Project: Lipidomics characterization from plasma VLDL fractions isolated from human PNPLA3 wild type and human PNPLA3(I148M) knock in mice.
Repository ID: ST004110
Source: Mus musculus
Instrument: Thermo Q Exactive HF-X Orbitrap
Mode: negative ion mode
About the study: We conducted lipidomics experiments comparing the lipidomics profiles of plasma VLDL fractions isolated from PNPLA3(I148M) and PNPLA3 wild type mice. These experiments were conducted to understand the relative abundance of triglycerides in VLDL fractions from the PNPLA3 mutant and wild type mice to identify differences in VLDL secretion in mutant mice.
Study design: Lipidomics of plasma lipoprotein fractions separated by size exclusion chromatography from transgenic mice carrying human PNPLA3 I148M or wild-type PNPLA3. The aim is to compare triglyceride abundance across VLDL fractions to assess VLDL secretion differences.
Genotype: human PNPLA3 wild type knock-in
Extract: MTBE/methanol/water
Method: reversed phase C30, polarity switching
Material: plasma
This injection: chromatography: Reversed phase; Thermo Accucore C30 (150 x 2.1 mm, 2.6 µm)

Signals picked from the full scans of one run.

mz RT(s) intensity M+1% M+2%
230.9862 1214 3.0e5 - -
248.9971 1219 3.4e5 - -
249.0422 1222 6.9e5 - -
249.0499 1222 5.2e5 - -
248.9407 1222 3.0e5 - -
249.0017 1222 2.7e5 - -
249.0433 1231 7.4e5 - -
248.8978 1231 7.2e5 - -
248.9448 1231 2.6e5 - -
249.0059 1232 2.9e5 - -
248.9494 1233 2.9e5 - -
248.9010 1236 7.6e5 - -
294.9823 1238 2.9e5 - -
249.0467 1243 8.5e5 - -
552.8771 1249 2.7e5 - -
468.9421 1250 2.4e5 - -
504.9004 1251 3.9e5 20 -
248.9407 1251 3.6e5 - -
249.0497 1253 5.3e5 - -
248.9448 1255 3.3e5 - -
248.9057 1258 4.3e5 - -
249.0496 1260 5.1e5 - -
280.9829 1263 4.6e5 - -
506.8972 1268 2.4e5 - -
248.9493 1268 2.4e5 - -
248.9437 1272 3.0e5 - -
306.9194 1272 3.4e5 - -
249.0440 1273 9.1e5 - -
452.9234 1273 6.6e5 - -
293.1762 1273 6.3e5 - -
378.9189 1273 2.3e5 - -
772.9585 1273 2.3e5 - -
316.9482 1274 1.3e6 8 -
383.0801 1274 1.1e6 11 -
331.9730 1274 4.7e5 - -
263.9854 1274 4.6e5 - -
353.9548 1274 3.9e5 - -
330.1121 1274 3.1e5 - -
396.8914 1274 2.9e5 - -
238.9317 1274 2.5e5 - -
413.0906 1274 2.3e5 - -
248.9622 1275 1.4e7 10 2
384.9358 1275 3.6e6 7 -
357.0648 1275 5.8e5 - -
299.0977 1275 3.5e5 - -
520.9109 1276 2.5e6 10 -
280.9398 1276 2.5e6 - -
374.9070 1276 3.1e5 - -
248.9046 1277 6.3e5 - -
249.0454 1278 9.1e5 - -
253.1447 1278 3.0e5 - -
502.9035 1278 3.3e5 - -
226.9784 1287 9.1e5 - -
348.8699 1287 2.8e5 - -
248.9493 1289 2.3e5 - -
688.9583 1296 3.2e5 - -
538.8614 1296 2.7e5 - -
249.0421 1297 6.9e5 - -
520.9109 1298 1.8e6 10 -
248.9010 1298 8.7e5 - -
518.9160 1299 2.8e5 - -
249.0483 1300 7.5e5 - -
248.9407 1301 3.6e5 - -
249.0015 1301 3.0e5 - -
249.0426 1304 7.7e5 - -
346.8721 1305 3.2e5 - -
248.9051 1307 4.6e5 - -
249.0060 1310 3.3e5 - -
249.0498 1315 5.6e5 - -
249.0058 1319 3.3e5 - -
248.9450 1320 3.1e5 - -
248.9041 1325 8.1e5 - -
248.9971 1325 3.3e5 - -
249.0462 1329 8.9e5 - -
249.0070 1329 3.6e5 - -
248.9446 1329 3.1e5 - -
248.8972 1330 6.2e5 - -
611.5615 1330 5.6e5 - -
248.9014 1331 9.9e5 - -
230.0473 1333 7.0e5 - -
667.6245 1336 3.8e5 - -
248.9406 1336 3.3e5 - -
426.9682 1337 4.2e6 - -
249.0025 1337 3.8e5 - -
543.0273 1338 3.2e5 - -
248.9446 1342 2.3e5 - -
249.0495 1345 7.0e5 - -
249.0418 1346 7.1e5 - -
248.9407 1347 3.3e5 - -
695.6559 1347 2.7e5 - -
248.9011 1348 8.4e5 - -
427.9716 1348 4.1e5 - -
249.0017 1348 3.0e5 - -
248.9051 1349 5.2e5 - -
516.9190 1353 3.1e5 - -
249.0441 1355 8.0e5 - -
249.0059 1358 3.3e5 - -
248.9929 1359 5.5e5 - -
248.9449 1359 3.1e5 - -
249.0487 1362 8.1e5 - -
281.0837 1364 9.2e5 - -
306.1059 1364 9.0e5 - -
359.1083 1364 4.4e5 - -
467.4478 1364 4.2e5 66 -
726.6462 1364 3.5e5 - -
242.1763 1364 2.6e5 - -
385.9393 1364 2.3e5 - -
371.1189 1365 7.0e5 - -
1027.8674 1365 3.0e5 - -
523.5099 1365 2.7e5 - -
709.6474 1365 2.6e5 - -
248.9620 1366 1.9e7 7 1
286.0660 1366 2.5e6 9 -
343.0874 1366 1.7e6 14 -
275.1000 1366 9.7e5 12 -
452.9233 1366 8.6e5 - -
263.9854 1366 6.4e5 - -
331.9728 1366 5.4e5 - -
374.9069 1366 4.5e5 - -
481.4634 1366 4.0e5 34 -
272.0506 1366 3.9e5 - -
244.0553 1366 3.5e5 - -
238.9317 1366 3.2e5 - -
287.0989 1366 2.7e5 - -
212.9875 1366 2.6e5 - -
510.8823 1366 2.5e5 - -
411.3851 1366 2.5e5 - -
378.9188 1366 2.4e5 - -
310.9313 1366 2.4e5 - -
509.4944 1366 2.3e5 - -
369.1032 1366 2.3e5 - -
357.1033 1367 2.5e7 11 -
315.0926 1367 5.4e6 9 -
243.1100 1367 4.3e6 9 -
279.0868 1367 2.8e6 9 -
745.6118 1367 2.4e6 51 15
312.0429 1367 2.0e6 8 -
289.1156 1367 2.0e6 13 -
229.0942 1367 1.9e6 - -
316.9481 1367 1.8e6 6 -
265.0713 1367 1.2e6 - -
306.9194 1367 5.4e5 - -
353.9547 1367 5.1e5 - -
267.0680 1367 4.6e5 - -
201.0989 1367 4.4e5 - -
453.4318 1367 3.8e5 38 -
372.1136 1367 3.8e5 - -
588.8987 1367 3.4e5 - -
701.5852 1367 3.2e5 55 -
663.6674 1367 2.5e5 41 -
414.1246 1367 2.5e5 - -
237.0759 1367 2.5e5 - -
442.8946 1367 2.5e5 - -
413.0907 1367 2.2e5 - -
204.9701 1367 2.2e5 - -
729.6168 1368 1.7e6 51 -
247.1052 1368 7.2e5 - -
439.4160 1368 3.8e5 - -
343.1241 1368 3.6e5 - -
495.4788 1368 3.2e5 35 -
355.0873 1368 2.9e5 - -
1028.8701 1368 2.2e5 47 -
725.6430 1368 6.6e5 - -
735.5827 1368 3.0e5 - -
425.4007 1368 2.7e5 32 -
555.4986 1369 9.6e5 - -
249.0450 1369 9.0e5 - -
770.9616 1369 3.2e5 - -
541.4832 1371 2.9e5 - -
557.8342 1371 2.4e5 - -
426.9682 1372 4.7e6 - -
556.5016 1372 4.6e5 - -
248.9493 1377 3.0e5 - -
428.9637 1377 2.2e5 - -
427.9716 1381 4.6e5 - -
500.4392 1383 3.7e5 - -
248.9403 1384 3.6e5 - -
723.6871 1384 2.8e5 - -
249.0019 1385 2.6e5 - -
248.9049 1389 6.0e5 - -
248.9493 1392 2.5e5 - -
527.4672 1399 1.2e6 - -
248.9448 1399 3.6e5 - -
249.0065 1399 3.2e5 - -
262.0750 1400 2.3e5 - -
346.8721 1401 2.3e5 - -
248.9407 1404 3.1e5 - -
249.0022 1404 2.7e5 - -
640.5957 1405 2.5e5 - -
249.0059 1409 3.2e5 - -
248.9046 1412 6.3e5 - -
248.9416 1415 3.1e5 - -
485.4204 1420 3.1e5 - -
249.0449 1420 8.8e5 - -
248.8973 1420 6.8e5 - -
249.0020 1420 3.7e5 - -
248.9008 1421 9.0e5 - -
248.9494 1422 2.7e5 - -
249.0417 1423 5.9e5 - -
249.0063 1423 2.9e5 - -
248.9447 1427 3.1e5 - -
222.9692 1429 3.0e5 - -
513.4516 1429 2.9e5 - -
248.9399 1434 3.1e5 - -
612.5642 1434 2.8e5 - -
528.4702 1436 4.7e5 - -
813.5990 1437 3.0e5 - -
543.0273 1438 2.9e5 - -
249.0479 1440 7.5e5 - -
248.9494 1440 2.5e5 - -
249.0052 1447 3.2e5 - -
797.6035 1452 2.3e5 - -
248.8992 1454 8.4e5 - -
249.0410 1454 4.0e5 - -
248.9447 1454 3.6e5 - -
248.9043 1458 7.7e5 - -
249.0493 1458 7.2e5 - -
248.9402 1458 3.6e5 - -
583.5302 1459 6.8e5 - -
230.0473 1459 6.4e5 - -
249.0021 1461 3.1e5 - -
248.9009 1468 8.4e5 - -
249.0415 1470 6.3e5 - -
248.9450 1474 3.0e5 - -
499.4360 1477 8.2e5 - -
248.9407 1477 3.0e5 - -
248.9044 1480 6.2e5 - -
249.0018 1483 2.7e5 - -
249.0420 1487 6.8e5 - -
248.9016 1488 8.7e5 - -
569.5142 1489 2.4e5 - -
229.0441 1490 8.5e6 - -
248.9492 1490 3.5e5 - -
248.9386 1490 2.6e5 - -
639.5932 1493 4.0e5 - -
249.0491 1496 7.1e5 - -
249.0055 1497 3.7e5 - -
248.9448 1497 3.4e5 - -
584.5332 1497 3.3e5 - -
344.9794 1499 6.4e5 - -
248.8974 1500 6.7e5 - -
249.0495 1510 5.5e5 - -
251.0916 1518 5.3e5 - -
343.1240 1518 3.4e5 - -
287.0986 1518 3.1e5 - -
299.0976 1519 6.0e5 - -
248.9047 1519 4.5e5 - -
329.1082 1520 8.9e6 11 1
261.1207 1520 3.0e6 9 -
588.8986 1520 4.6e5 - -
231.1099 1520 4.0e5 - -
656.8862 1520 2.8e5 - -
299.1477 1520 2.6e5 - -
215.1147 1521 4.6e6 9 -
452.9233 1521 8.7e5 - -
313.1633 1521 5.9e5 - -
359.1690 1521 4.9e5 - -
375.1640 1521 4.1e5 - -
415.1568 1521 3.0e5 - -
316.9482 1522 2.5e6 6 -
427.1562 1522 9.0e5 14 -
343.1739 1522 7.9e5 - -
329.1582 1522 7.7e5 - -
389.1797 1522 5.9e5 12 -
367.1352 1522 5.1e5 - -
386.1299 1522 3.4e5 - -
443.1513 1522 2.8e5 - -
430.9283 1522 2.6e5 - -
371.1686 1522 2.6e5 - -
332.9223 1522 2.3e5 - -
457.1672 1523 8.2e5 19 -
294.9536 1523 8.1e5 15 15
248.9025 1523 5.5e5 - -
310.9313 1523 5.1e5 - -
227.0283 1523 4.6e5 - -
362.9415 1523 4.5e5 24 -
249.0414 1523 4.2e5 - -
378.9186 1523 3.9e5 - -
367.9070 1523 3.1e5 - -
249.0022 1523 2.5e5 - -
296.1355 1523 2.5e5 - -
328.9042 1523 2.3e5 - -
226.9659 1524 1.5e6 13 19
242.9436 1524 9.0e5 - -
299.9193 1524 6.8e5 11 -
362.8760 1524 4.1e5 35 -
371.9013 1524 3.5e5 - -
231.9316 1525 3.1e6 - -
257.9393 1525 4.7e5 - -
303.9139 1525 4.0e5 - -
232.9313 1525 3.4e5 - -
236.9300 1525 2.9e5 - -
390.8707 1525 2.4e5 - -
254.9911 1525 4.7e5 - -
250.9810 1528 2.4e5 - -
471.9435 1529 3.6e5 - -
248.9615 1530 1.6e6 - -
511.7928 1533 4.6e5 - -
366.9058 1533 2.3e5 - -
235.9261 1535 8.9e6 - -
352.8541 1535 1.8e6 - -
500.7852 1535 1.6e6 - -
225.8972 1535 1.5e6 - -
469.7816 1535 7.8e5 - -
348.8596 1535 6.9e5 - -
233.9306 1535 6.6e5 - -
660.7107 1535 6.1e5 - -
557.8341 1535 5.9e5 - -
239.9495 1535 5.8e5 - -
317.9657 1535 5.7e5 - -
303.9138 1535 5.6e5 - -
215.8682 1535 5.3e5 - -
539.7880 1535 5.3e5 - -
207.9309 1535 5.1e5 - -
502.7804 1535 5.1e5 - -
227.8942 1535 4.3e5 - -
498.7864 1535 3.6e5 - -
390.8711 1535 3.3e5 - -
217.8653 1535 3.1e5 - -
293.8852 1535 3.0e5 - -
307.9373 1535 2.7e5 - -
248.8971 1536 2.8e5 - -
304.9143 1542 5.1e5 - -
249.0435 1561 2.7e5 - -
225.8971 1562 4.5e5 - -
215.8683 1562 3.7e5 - -
390.8709 1565 2.5e5 - -
217.8653 1565 2.3e5 - -
235.9261 1570 9.8e6 4 2
231.9316 1570 4.5e6 - -
225.8972 1570 2.3e6 - -
207.9309 1570 8.5e5 - -
233.9305 1570 7.4e5 - -
303.9138 1570 5.7e5 - -
232.9312 1570 4.2e5 - -
390.8712 1570 3.7e5 - -
299.9194 1570 3.1e5 - -
257.9392 1570 3.0e5 - -
229.9373 1570 2.7e5 - -
200.9191 1570 2.4e5 - -
225.8972 1592 2.5e5 - -
248.9615 1594 1.1e6 - -
225.8972 1607 2.2e5 - -
235.9261 1611 3.5e7 4 2
231.9316 1611 2.2e7 - -
225.8972 1611 1.1e7 - -
249.9777 1611 1.0e7 6 -
352.8541 1611 6.5e6 - -
207.9309 1611 3.0e6 - -
233.9305 1611 2.6e6 - -
299.9194 1611 2.3e6 - -
232.9312 1611 2.0e6 - -
303.9138 1611 1.9e6 - -
426.9682 1611 1.6e6 - -
390.8711 1611 1.1e6 - -
210.8838 1611 9.7e5 - -
209.9266 1611 6.9e5 - -
212.8815 1611 6.7e5 - -
257.9392 1611 6.4e5 - -
247.9831 1611 5.1e5 - -
248.8499 1611 4.6e5 - -
260.9164 1611 4.0e5 - -
249.0460 1611 3.3e5 - -
246.8526 1611 2.9e5 - -
258.9162 1611 2.5e5 - -
285.9090 1611 2.5e5 - -
371.9015 1611 2.4e5 - -
248.9001 1622 2.4e5 - -
248.9614 1632 9.7e5 - -
249.0454 1632 2.3e5 - -
248.9614 1635 9.3e5 - -
248.9026 1648 2.8e5 - -
248.9013 1669 3.3e5 - -
235.9261 1673 1.2e7 4 2
231.9316 1673 5.9e6 - -
225.8972 1673 2.0e6 - -
210.8838 1673 1.2e6 - -
207.9309 1673 1.1e6 - -
215.8682 1673 9.6e5 - -
303.9138 1673 8.8e5 - -
233.9305 1673 8.4e5 - -
212.8816 1673 8.0e5 - -
390.8712 1673 5.6e5 - -
232.9312 1673 5.3e5 - -
299.9192 1673 4.6e5 - -
362.8760 1673 3.3e5 - -
209.9265 1673 2.4e5 - -
249.0454 1686 3.6e5 - -
248.8977 1688 2.7e5 - -
248.9005 1692 3.7e5 - -
249.0491 1697 2.6e5 - -
231.9316 1705 3.2e6 - -
225.8972 1705 1.3e6 - -
207.9309 1705 5.6e5 - -
233.9306 1705 5.0e5 - -
217.8653 1705 4.4e5 - -
303.9139 1705 3.4e5 - -
426.9682 1705 2.9e5 - -
236.9297 1705 2.6e5 - -
348.8586 1705 2.4e5 - -
299.9194 1705 2.4e5 - -
205.8392 1705 2.2e5 - -
248.9019 1713 3.9e5 - -
249.0431 1716 3.7e5 - -
249.0489 1719 2.9e5 - -
249.0474 1722 4.0e5 - -
231.9316 1728 1.8e6 - -
348.8588 1728 4.7e5 - -
248.9024 1728 4.5e5 - -
225.8972 1728 3.8e5 - -
215.8683 1728 3.1e5 - -
303.9139 1728 2.8e5 - -
249.0415 1728 2.3e5 - -
